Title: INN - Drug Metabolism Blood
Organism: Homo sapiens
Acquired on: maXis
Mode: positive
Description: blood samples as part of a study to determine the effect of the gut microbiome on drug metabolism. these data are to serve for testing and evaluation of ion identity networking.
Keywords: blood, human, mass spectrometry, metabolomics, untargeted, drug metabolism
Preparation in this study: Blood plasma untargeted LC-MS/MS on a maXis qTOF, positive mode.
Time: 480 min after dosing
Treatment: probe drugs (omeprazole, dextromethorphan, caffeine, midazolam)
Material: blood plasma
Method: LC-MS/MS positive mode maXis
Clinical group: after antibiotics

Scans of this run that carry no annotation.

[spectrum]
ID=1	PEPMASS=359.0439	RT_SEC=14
> 106.9480 1
> 132.0039 1
> 138.0503 1
> 146.0173 1
> 164.9304 1
> 178.0583 1
> 199.9899 7
> 204.0253 3
> 226.0028 1
> 232.8945 1
> 233.0526 1
> 244.8751 1
> 255.0308 2
> 257.0502 2
> 259.0103 1
> 269.0475 13
> 270.0522 1
> 273.0443 1
> 287.0603 2
> 301.0379 4
> 302.0395 1
> 313.0234 1
> 315.0521 2
> 328.0589 1
> 331.0355 1
> 341.0263 2
> 342.9471 1
> 359.0437 100

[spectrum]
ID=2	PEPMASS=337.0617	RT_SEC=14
> 80.9464 4
> 90.9751 7
> 96.9216 7
> 132.0011 5
> 138.0561 6
> 160.0361 3
> 172.9767 3
> 175.0461 4
> 178.0063 4
> 186.0248 3
> 203.0468 6
> 203.0759 3
> 204.0263 15
> 211.0186 3
> 216.8916 2
> 217.0532 3
> 221.0871 3
> 233.0493 4
> 236.0707 3
> 247.0703 7
> 261.0482 2
> 270.7983 3
> 270.8519 2
> 274.9133 2
> 278.0279 2
> 279.0562 8
> 280.0450 3
> 337.0616 100

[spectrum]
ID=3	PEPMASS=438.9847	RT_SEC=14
> 80.9469 4
> 199.9871 4
> 255.0346 5
> 256.8194 4
> 381.0253 24
> 390.9831 6
> 396.9907 6
> 403.0104 100
> 404.0095 12
> 438.9827 6

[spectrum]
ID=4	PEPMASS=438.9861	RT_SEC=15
> 80.9464 10
> 194.0224 4
> 206.8957 5
> 381.0215 24
> 397.0000 8
> 403.0093 100
> 404.0156 11
> 405.0111 4

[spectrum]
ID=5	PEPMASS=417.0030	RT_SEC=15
> 199.9893 8
> 269.0490 4
> 337.0393 5
> 359.0462 12
> 381.0265 100
> 382.0307 19

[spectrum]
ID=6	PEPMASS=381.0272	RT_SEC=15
> 82.9444 9
> 136.0548 6
> 138.9077 10
> 152.0727 6
> 160.0351 17
> 164.9348 5
> 171.9928 5
> 178.0151 5
> 184.0021 8
> 196.8637 6
> 199.9941 14
> 200.8557 12
> 203.0213 5
> 203.0520 88
> 204.0577 9
> 206.8854 5
> 207.0499 8
> 219.0848 5
> 254.8213 9
> 264.8495 6
> 269.0494 5
> 271.0326 5
> 274.8899 6
> 274.9157 5
> 310.0341 6
> 323.0135 22
> 353.0273 6
> 381.0278 100

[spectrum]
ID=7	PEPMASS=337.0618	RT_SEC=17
> 132.0014 2
> 138.0506 2
> 146.0188 1
> 162.0525 1
> 164.0297 1
> 164.9235 1
> 175.0434 3
> 178.0089 2
> 182.0435 2
> 190.0100 1
> 203.0746 5
> 204.0216 10
> 204.0850 1
> 205.0232 2
> 218.9296 1
> 221.0853 1
> 222.0873 1
> 222.8875 1
> 233.0476 1
> 235.0664 1
> 247.0640 2
> 248.0592 1
> 261.0433 2
> 265.0600 1
> 279.0552 15
> 280.0612 3
> 293.0620 1
> 337.0610 100

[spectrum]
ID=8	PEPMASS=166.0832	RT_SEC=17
> 84.9591 17
> 100.1139 2
> 107.0404 2
> 113.0070 2
> 123.0429 2
> 125.9870 6
> 140.0171 3
> 142.1060 1
> 143.9949 2
> 147.0441 2
> 150.9361 2
> 152.0332 2
> 166.0834 100

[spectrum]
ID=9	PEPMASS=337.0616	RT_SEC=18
> 132.0023 3
> 138.0533 2
> 146.0172 1
> 158.0200 1
> 160.0320 1
> 164.0310 1
> 175.0467 1
> 178.0063 1
> 203.0770 3
> 204.0238 10
> 204.0816 1
> 205.0283 1
> 217.0552 1
> 219.0319 1
> 221.0488 1
> 221.0822 1
> 233.0500 2
> 235.0631 1
> 247.0677 3
> 261.0463 2
> 275.0586 1
> 277.0428 1
> 278.0454 1
> 279.0550 11
> 280.0598 2
> 291.0518 1
> 293.0745 1
> 337.0613 100

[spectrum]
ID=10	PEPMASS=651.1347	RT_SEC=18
> 315.0802 100
> 316.0847 14
> 359.0432 73
> 360.0452 7
> 403.0067 4
> 651.1345 31

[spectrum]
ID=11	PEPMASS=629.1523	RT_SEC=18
> 315.0810 13
> 337.0618 100
> 338.0633 11
> 629.1522 9

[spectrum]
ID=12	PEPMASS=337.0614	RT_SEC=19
> 132.0018 3
> 138.0511 1
> 145.9827 1
> 146.0165 1
> 160.0355 1
> 175.0442 2
> 178.0093 3
> 203.0759 5
> 204.0232 13
> 205.0222 1
> 217.0555 2
> 221.0490 1
> 221.0877 2
> 233.0508 4
> 235.0686 1
> 247.0668 3
> 248.0706 1
> 261.0474 3
> 275.0616 1
> 279.0572 10
> 280.0624 1
> 291.0542 1
> 293.0713 2
> 319.0471 1
> 337.0621 100

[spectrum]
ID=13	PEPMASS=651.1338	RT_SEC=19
> 315.0799 100
> 316.0826 15
> 359.0431 68
> 360.0452 8
> 651.1343 24

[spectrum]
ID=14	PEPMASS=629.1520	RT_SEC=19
> 315.0802 14
> 337.0610 100
> 338.0651 15
> 629.1518 7

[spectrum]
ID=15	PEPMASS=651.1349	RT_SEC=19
> 269.0473 4
> 315.0798 100
> 316.0836 10
> 359.0444 52
> 360.0446 6
> 651.1336 29

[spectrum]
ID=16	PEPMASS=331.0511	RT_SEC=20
> 82.9462 2
> 116.0963 2
> 132.9878 2
> 151.0221 2
> 163.9984 2
> 166.9582 2
> 182.0345 2
> 197.0556 2
> 199.0758 4
> 203.0482 3
> 204.0682 2
> 211.0726 3
> 213.0703 2
> 217.0804 3
> 225.0572 9
> 241.0555 3
> 243.0638 14
> 244.0654 4
> 245.0406 2
> 261.0744 6
> 269.0418 3
> 274.7908 2
> 278.9704 2
> 287.0539 14
> 289.0338 2
> 305.0619 6
> 315.0524 2
> 331.0526 100

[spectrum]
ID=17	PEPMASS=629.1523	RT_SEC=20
> 315.0779 12
> 337.0616 100
> 338.0640 11
> 629.1537 7

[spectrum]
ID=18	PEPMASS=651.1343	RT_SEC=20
> 315.0800 100
> 316.0833 14
> 337.0565 6
> 359.0421 76
> 360.0479 7
> 651.1380 26

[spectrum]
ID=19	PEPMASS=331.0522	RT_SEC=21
> 104.0533 5
> 128.0693 4
> 132.1024 4
> 133.0583 5
> 137.0784 4
> 148.0562 5
> 150.0597 9
> 154.0169 4
> 164.0215 4
> 183.0392 7
> 198.0065 7
> 199.0749 8
> 203.0518 14
> 213.0534 6
> 225.0507 5
> 226.0359 4
> 243.0041 4
> 243.0685 7
> 246.0038 6
> 261.0144 4
> 268.9988 4
> 269.0428 8
> 279.0903 4
> 287.0530 17
> 303.0515 4
> 305.0680 5
> 306.0725 6
> 331.0558 100

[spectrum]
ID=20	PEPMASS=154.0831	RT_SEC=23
> 110.0087 7
> 110.0714 9
> 122.9910 10
> 128.9842 8
> 136.0370 7
> 142.9960 4
> 154.0832 100

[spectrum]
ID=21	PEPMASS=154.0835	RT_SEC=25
> 137.0580 9
> 154.0828 100

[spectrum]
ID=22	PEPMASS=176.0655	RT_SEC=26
> 112.1124 7
> 116.0670 6
> 130.0299 7
> 130.0949 4
> 158.1024 7
> 159.0787 12
> 176.0646 100

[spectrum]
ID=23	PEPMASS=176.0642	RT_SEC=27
> 113.0704 9
> 130.0971 12
> 133.9267 6
> 158.0900 19
> 159.0753 12
> 176.0647 100

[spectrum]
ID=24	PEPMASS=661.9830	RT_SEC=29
> 225.9684 7
> 251.9218 11
> 254.9696 9
> 267.9319 11
> 296.0350 10
> 315.0759 100
> 317.0797 8
> 336.9974 8
> 337.0609 7
> 359.0706 7
> 374.9816 10
> 375.0100 36
> 438.9854 17
> 468.2122 14
> 474.0423 14
> 478.9785 9
> 480.9323 7
> 481.0799 10
> 488.8451 10
> 497.0384 11
> 517.5103 21
> 521.9355 12
> 530.1013 10
> 546.0457 13
> 549.0494 8
> 564.9843 9
> 622.0333 51
> 659.9943 72

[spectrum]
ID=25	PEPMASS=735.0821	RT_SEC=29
> 114.0289 12
> 114.0638 100
> 114.9811 14
> 115.0632 12
> 116.0703 46
> 231.0857 8
> 289.1130 13
> 331.0293 9
> 410.9044 9
> 434.9612 11
> 457.0193 9
> 462.9667 14
> 466.9223 9
> 472.9821 9
> 516.9626 9
> 522.9354 10
> 523.0675 12
> 531.0639 10
> 538.8705 9
> 558.9380 11
> 566.9020 9
> 610.9460 9
> 622.0243 43
> 623.0469 14
> 624.0199 10
> 642.9467 9
> 731.2592 8
> 733.0469 10

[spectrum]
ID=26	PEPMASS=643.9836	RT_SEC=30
> 279.0301 13
> 315.0782 11
> 315.1270 9
> 316.1335 9
> 353.0281 100
> 368.2350 13
> 368.9957 24
> 370.0176 12
> 371.0331 42
> 381.0225 9
> 388.0084 10
> 418.9912 15
> 438.9680 9
> 454.8374 10
> 456.9428 10
> 465.0533 10
> 468.1664 11
> 484.9863 21
> 498.9245 10
> 529.9739 14
> 531.0212 14
> 535.8400 11
> 549.0831 11
> 588.2412 10
> 595.9460 11
> 596.7766 14
> 602.9916 10
> 624.7880 11

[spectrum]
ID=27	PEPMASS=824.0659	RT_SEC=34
> 135.0014 8
> 159.0468 9
> 174.0498 9
> 185.0275 8
> 202.0419 16
> 202.9451 10
> 203.0520 58
> 231.0665 7
> 315.0852 33
> 317.1408 11
> 337.0652 8
> 338.1098 7
> 359.0468 9
> 385.9736 13
> 444.7083 8
> 485.9909 9
> 541.0247 8
> 565.1206 8
> 572.0371 7
> 578.8633 8
> 601.0007 11
> 606.1896 10
> 643.8865 10
> 644.0125 100
> 645.0199 18
> 671.9036 9
> 683.0739 10
> 684.0868 8

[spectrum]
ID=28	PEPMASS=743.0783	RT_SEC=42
> 122.0554 11
> 140.0636 12
> 188.0799 6
> 210.0497 11
> 259.9960 5
> 290.9238 4
> 339.0938 8
> 353.1351 5
> 391.0860 4
> 453.0488 4
> 577.0773 5
> 644.0126 100
> 645.0245 12
> 705.0361 5

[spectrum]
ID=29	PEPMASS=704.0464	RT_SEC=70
> 644.0110 100
> 645.0117 18

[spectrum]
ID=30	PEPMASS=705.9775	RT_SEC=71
> 577.8818 4
> 644.0106 100
> 645.0153 11
> 702.0413 11
> 705.9808 12

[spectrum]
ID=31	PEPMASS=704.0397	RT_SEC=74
> 644.0099 100
> 645.0179 19
> 646.0198 5

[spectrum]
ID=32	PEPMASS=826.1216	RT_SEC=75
> 134.9994 6
> 188.0730 10
> 189.0730 13
> 203.0528 6
> 205.0974 26
> 206.1073 18
> 288.9914 6
> 515.7414 6
> 540.0214 5
> 545.2729 5
> 621.9519 10
> 622.0270 100
> 623.0435 25
> 624.0381 6
> 632.9017 8
> 644.0142 25
> 649.8362 6
> 705.8166 7
> 742.0615 5
> 768.7879 6

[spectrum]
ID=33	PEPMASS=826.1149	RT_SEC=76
> 188.0696 13
> 205.0972 36
> 206.0968 5
> 622.0287 100
> 623.0276 11

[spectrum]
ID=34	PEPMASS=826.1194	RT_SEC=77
> 188.0694 13
> 205.0964 26
> 622.0293 100
> 623.0331 11

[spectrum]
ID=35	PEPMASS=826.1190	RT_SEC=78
> 188.0699 12
> 205.0963 23
> 622.0281 100
> 623.0365 14

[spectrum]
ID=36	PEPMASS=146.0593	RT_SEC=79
> 117.0556 12
> 118.0657 30
> 123.5679 4
> 146.0609 100

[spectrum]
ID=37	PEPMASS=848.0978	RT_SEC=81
> 210.0485 10
> 226.0104 13
> 227.0775 100
> 228.0925 20
> 249.0666 10
> 249.8362 8
> 354.0749 12
> 438.0901 9
> 460.9829 11
> 476.1328 11
> 500.5554 9
> 500.9738 8
> 517.1278 8
> 543.9514 8
> 563.1218 9
> 585.6715 9
> 593.9776 14
> 641.6664 12
> 644.0042 16
> 644.0568 10
> 660.8743 9
> 691.1978 8
> 719.1519 8
> 759.1807 12
> 767.6888 8
> 772.9648 8
> 775.1757 11
> 842.1218 11

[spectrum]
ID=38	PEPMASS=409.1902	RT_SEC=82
> 144.0797 7
> 146.0621 7
> 159.0894 4
> 188.0694 73
> 189.0735 13
> 205.0963 100
> 207.0943 4
> 300.0321 4
> 340.9868 4

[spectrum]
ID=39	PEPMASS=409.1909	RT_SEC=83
> 188.0703 87
> 189.0728 7
> 205.0968 100
> 206.1016 10
> 361.0262 4

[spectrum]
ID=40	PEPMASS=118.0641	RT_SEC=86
> 91.0376 6
> 91.0529 10
> 118.0650 100

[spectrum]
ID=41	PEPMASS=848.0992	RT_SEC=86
> 188.0750 12
> 210.0506 8
> 227.0766 100
> 228.0876 10
> 229.0857 8
> 229.9699 5
> 249.0596 21
> 250.0573 10
> 260.9980 9
> 409.0317 11
> 413.9760 4
> 421.9700 10
> 432.1899 7
> 434.0315 8
> 469.1148 6
> 473.0665 8
> 558.0983 13
> 622.0280 7
> 635.0688 8
> 644.0076 47
> 645.0358 8
> 645.1074 7
> 804.0938 6
> 810.1368 5

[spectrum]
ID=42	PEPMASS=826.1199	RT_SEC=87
> 188.0697 13
> 205.0974 37
> 206.1009 6
> 622.0281 100
> 623.0332 19
> 624.0277 4

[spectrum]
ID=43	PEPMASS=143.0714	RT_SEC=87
> 104.0075 12
> 116.0599 13
> 117.0671 9
> 136.9723 6
> 143.0710 100

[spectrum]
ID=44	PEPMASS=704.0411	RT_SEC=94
> 83.0216 5
> 644.0120 100
> 645.0150 14

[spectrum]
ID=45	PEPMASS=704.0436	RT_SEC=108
> 252.0491 4
> 290.1744 7
> 586.9125 6
> 644.0122 100
> 645.0201 29
> 645.1087 5

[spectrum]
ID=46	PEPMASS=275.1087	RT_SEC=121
> 127.0154 52
> 166.0840 100
> 180.9467 60
> 217.1058 48
> 250.9417 90
> 252.9562 74
> 258.0509 45

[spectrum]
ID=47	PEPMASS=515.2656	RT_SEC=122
> 203.0488 9
> 210.0527 9
> 224.0315 10
> 230.0751 9
> 269.1252 100
> 270.1212 9
> 288.0504 6
> 294.1188 8
> 297.1057 9
> 311.1446 5
> 330.8954 10
> 335.0179 11
> 337.0660 10
> 337.9406 14
> 351.1286 7
> 363.9698 7
> 368.0415 7
> 391.9890 12
> 435.0924 8
> 454.0197 6
> 455.0466 13
> 499.0064 7
> 515.2704 12

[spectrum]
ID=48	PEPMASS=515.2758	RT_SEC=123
> 184.0708 7
> 210.0518 19
> 224.0219 6
> 237.0294 7
> 239.1563 6
> 249.0935 8
> 253.7269 6
> 260.9513 5
> 269.1250 100
> 270.1268 8
> 276.0241 8
> 282.1631 8
> 316.1151 6
> 334.0594 7
> 357.7142 6
> 358.2146 9
> 361.9589 8
> 392.0085 6
> 420.7372 9
> 455.1778 6
> 470.9378 5
> 471.9637 5
> 472.0273 8
> 476.0301 9
> 499.0193 5
> 510.8971 8

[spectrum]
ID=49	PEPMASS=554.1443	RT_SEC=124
> 121.0658 13
> 138.0886 15
> 150.0397 11
> 163.1136 10
> 165.0674 19
> 166.0721 12
> 167.0930 62
> 173.1282 9
> 184.0954 51
> 195.0303 11
> 197.0203 9
> 214.0534 100
> 215.0565 9
> 224.0269 10
> 317.0277 10
> 333.2753 22
> 337.0831 9
> 341.1029 31
> 347.1656 19
> 354.0254 9
> 366.1372 9
> 376.0166 11
> 454.0403 10
> 455.2332 9
> 457.0410 9
> 478.1186 11
> 483.6543 10
> 552.0801 14

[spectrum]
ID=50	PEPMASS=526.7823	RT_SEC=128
> 102.0527 9
> 110.0625 12
> 158.0949 9
> 175.1177 26
> 195.0841 25
> 197.1059 7
> 208.0375 11
> 208.0742 13
> 225.0997 18
> 226.0934 9
> 228.8918 9
> 242.1492 11
> 264.9570 8
> 271.9266 8
> 272.1424 9
> 295.0139 9
> 296.1392 10
> 309.1215 9
> 329.0080 10
> 416.9604 8
> 446.7450 11
> 481.5448 9
> 482.2054 10
> 500.7573 8
> 509.2842 13
> 517.2721 9
> 518.2626 13
> 526.7896 100

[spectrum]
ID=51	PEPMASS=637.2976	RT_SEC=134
> 167.0592 9
> 204.0872 9
> 258.1795 17
> 262.9216 8
> 265.1200 9
> 292.0231 10
> 315.1351 9
> 337.0627 8
> 343.1021 9
> 409.1437 9
> 432.1692 9
> 434.2163 9
> 441.9975 9
> 473.0114 8
> 490.9203 6
> 491.0714 5
> 517.3287 6
> 529.9981 10
> 544.7928 6
> 637.2961 100
